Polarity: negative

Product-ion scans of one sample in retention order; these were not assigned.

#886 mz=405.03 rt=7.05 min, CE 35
172.93 28
190.98 1000
191.97 57
386.91 138

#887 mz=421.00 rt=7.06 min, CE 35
172.96 21
190.94 1000
191.92 33
316.95 48
402.85 115

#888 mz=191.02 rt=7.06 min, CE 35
110.90 1000
111.97 55
172.84 251
173.94 22

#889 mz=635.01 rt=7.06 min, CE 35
442.85 1000
458.86 47

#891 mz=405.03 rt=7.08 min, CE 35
172.98 24
190.96 1000
192.02 65
386.84 122

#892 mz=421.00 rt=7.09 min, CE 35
172.97 35
190.93 1000
191.89 57
316.91 56
402.87 123
403.84 21

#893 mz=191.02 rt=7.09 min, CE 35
110.93 1000
111.99 63
172.95 287
173.92 23

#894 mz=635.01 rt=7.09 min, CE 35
442.87 1000
458.88 40

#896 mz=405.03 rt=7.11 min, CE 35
190.99 1000
191.98 68
386.88 118

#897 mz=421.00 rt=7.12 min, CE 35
173.00 20
190.97 1000
192.02 30
316.88 73
384.79 21
402.90 152

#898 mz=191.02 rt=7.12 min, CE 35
110.93 1000
111.94 57
128.95 31
172.89 333

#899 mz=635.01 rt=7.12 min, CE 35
442.92 1000
458.95 37

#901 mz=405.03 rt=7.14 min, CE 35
172.82 28
190.91 1000
192.01 62
386.87 136

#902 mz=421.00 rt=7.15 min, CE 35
172.85 21
190.97 1000
192.05 36
316.83 62
402.41 34
403.02 121

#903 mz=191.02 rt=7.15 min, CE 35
110.88 1000
111.90 54
128.99 27
172.87 293
173.94 31

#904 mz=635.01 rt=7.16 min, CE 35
442.87 1000
459.00 39

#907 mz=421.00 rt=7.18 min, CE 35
172.85 20
190.97 1000
191.99 30
316.88 69
402.82 153
403.93 24

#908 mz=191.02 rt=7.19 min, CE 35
110.92 1000
111.99 54
128.87 25
172.86 292

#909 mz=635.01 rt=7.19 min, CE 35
442.99 1000
458.92 83

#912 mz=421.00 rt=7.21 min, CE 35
173.02 32
190.95 1000
191.90 40
316.89 71
402.84 156

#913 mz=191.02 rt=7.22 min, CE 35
110.92 1000
111.97 55
172.81 293

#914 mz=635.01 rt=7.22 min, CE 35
442.83 1000
443.94 24
458.81 83

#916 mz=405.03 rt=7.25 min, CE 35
173.00 21
190.93 1000
192.00 42
359.90 30
386.87 131
388.00 23

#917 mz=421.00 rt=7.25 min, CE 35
190.98 1000
191.95 33
316.78 83
377.93 21
402.89 161
403.98 21

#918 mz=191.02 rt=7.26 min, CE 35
110.93 1000
111.91 50
129.01 29
172.89 308
173.90 21

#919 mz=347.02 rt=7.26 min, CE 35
111.04 60
132.98 36
190.95 1000
191.98 68
207.08 106
301.97 35
304.03 100
329.04 105

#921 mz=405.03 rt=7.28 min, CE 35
173.05 28
190.93 1000
192.00 63
359.83 28
386.94 135

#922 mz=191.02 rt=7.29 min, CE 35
110.92 1000
111.93 46
129.03 26
172.97 286

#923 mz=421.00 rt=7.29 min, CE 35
190.96 1000
192.02 38
316.97 80
384.94 26
402.82 175
403.84 23

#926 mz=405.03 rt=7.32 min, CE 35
173.01 25
190.92 1000
191.94 48
359.91 32
386.87 139
